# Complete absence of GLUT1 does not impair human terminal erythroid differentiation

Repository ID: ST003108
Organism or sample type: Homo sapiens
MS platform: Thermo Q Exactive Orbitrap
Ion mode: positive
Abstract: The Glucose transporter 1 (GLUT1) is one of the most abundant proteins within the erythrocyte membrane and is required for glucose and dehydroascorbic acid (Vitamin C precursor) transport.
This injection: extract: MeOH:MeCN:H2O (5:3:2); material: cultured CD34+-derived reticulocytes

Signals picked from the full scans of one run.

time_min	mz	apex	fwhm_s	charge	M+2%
1.74	631.3367	6.0e4	2	-	-
1.74	386.1363	5.5e4	2	-	-
1.74	688.3649	4.9e4	2	-	-
1.74	687.7273	3.5e4	3	-	-
1.75	370.7356	2.8e5	1	2	-
1.75	348.7224	2.8e5	2	2	-
1.75	340.2092	2.6e5	2	-	-
1.75	260.1857	2.3e5	2	-	-
1.75	362.2222	2.2e5	1	-	-
1.75	357.2356	2.1e5	2	2	-
1.75	436.2114	1.8e5	1	-	-
1.75	688.6839	1.1e5	2	-	-
1.75	684.6811	9.3e4	2	-	-
1.75	335.2225	6.0e4	2	-	-
1.75	628.3825	5.4e4	2	-	-
1.75	658.5224	4.6e4	3	-	-
1.75	401.2620	2.5e5	2	-	-
1.75	392.7486	2.3e5	2	-	-
1.75	434.1956	2.3e5	1	-	-
1.75	215.1255	2.2e5	2	-	-
1.75	423.2750	2.1e5	1	-	-
1.75	379.2488	2.0e5	2	2	-
1.75	159.0837	1.7e5	5	-	-
1.75	171.1380	1.5e5	2	-	-
1.75	81.5214	1.3e5	12	-	-
1.75	445.2881	1.2e5	1	-	-
1.75	198.0762	1.2e5	4	-	-
1.75	384.2353	1.2e5	2	-	-
1.75	170.1177	1.1e5	1	-	-
1.75	91.0397	9.4e4	3	-	-
1.75	478.2218	9.2e4	2	-	-
1.75	193.1436	8.9e4	1	-	-
1.75	462.1905	8.6e4	2	-	-
1.75	752.9874	7.9e4	2	-	-
1.75	757.2526	7.7e4	2	-	-
1.75	208.0594	7.3e4	3	-	-
1.75	797.0001	7.1e4	2	-	-
1.75	757.2001	6.2e4	2	-	-
1.75	688.4095	5.4e4	3	-	-
1.75	753.1304	5.2e4	2	-	-
1.75	189.1486	5.0e4	2	-	-
1.75	796.9482	4.8e4	3	-	-
1.75	223.0938	4.5e4	8	-	-
1.75	117.0914	2.7e4	3	-	-
1.76	118.0323	1.1e5	4	-	-
1.76	251.1253	8.3e4	2	-	-
1.76	363.2377	6.2e4	3	-	-
1.76	377.1343	6.0e4	3	-	-
1.76	476.2062	5.5e4	2	-	-
1.76	239.1754	3.7e4	3	-	-
1.77	201.1598	1.9e5	1	-	-
1.77	377.7459	1.3e5	1	-	-
1.77	282.1911	1.3e5	1	-	-
1.77	185.0811	2.1e4	2	-	-
1.78	123.1171	2.9e5	2	-	-
1.78	213.1418	2.4e5	2	-	-
1.78	90.5266	2.3e5	9	-	-
1.78	385.2195	1.7e5	3	1	-
1.78	154.0863	1.5e5	3	-	-
1.78	314.1286	1.4e5	1	-	-
1.78	204.1054	1.3e5	1	-	-
1.78	111.1173	9.7e4	1	-	-
1.78	171.0989	9.4e4	2	-	-
1.78	110.5222	9.1e4	3	-	-
1.78	378.1387	8.4e4	3	2	-
1.78	285.1307	8.0e4	2	-	-
1.78	474.6757	7.8e4	3	2	-
1.78	319.1287	7.5e4	2	-	-
1.78	129.0912	7.3e4	3	-	-
1.78	245.1384	7.3e4	1	-	-
1.78	169.0860	6.3e4	4	-	-
1.78	470.1314	6.1e4	2	-	-
1.78	227.1280	5.6e4	2	-	-
1.78	99.0143	5.4e4	8	-	-
1.78	157.0862	4.6e4	2	-	-
1.78	345.2269	4.1e4	2	-	-
1.78	209.0783	4.1e4	2	-	-
1.78	341.1108	4.1e4	2	-	-
1.78	125.0600	4.0e4	10	-	-
1.78	167.0128	3.3e4	5	-	-
1.78	133.9747	3.0e4	7	-	-
1.78	202.1257	2.8e4	11	-	-
1.78	239.1253	2.7e4	5	-	-
1.78	127.0392	1.8e4	3	-	-
1.78	124.0760	2.1e5	2	-	-
1.78	102.0344	1.7e5	7	-	-
1.78	301.1181	1.1e5	5	-	-
1.78	183.1017	8.1e4	7	-	-
1.78	194.0812	8.0e4	2	-	-
1.78	377.0453	7.7e4	2	-	-
1.78	257.1677	6.1e4	3	-	-
1.78	302.1022	6.0e4	3	-	-
1.78	255.1200	5.3e4	3	-	-
1.78	136.0758	5.2e4	2	-	-
1.78	267.1201	4.3e4	5	-	-
1.78	209.1149	3.7e4	5	-	-
1.78	255.1571	2.8e4	5	-	-
1.78	111.0445	2.7e4	7	-	-
1.78	325.1620	2.7e4	4	-	-
1.78	230.1398	2.5e4	11	-	-
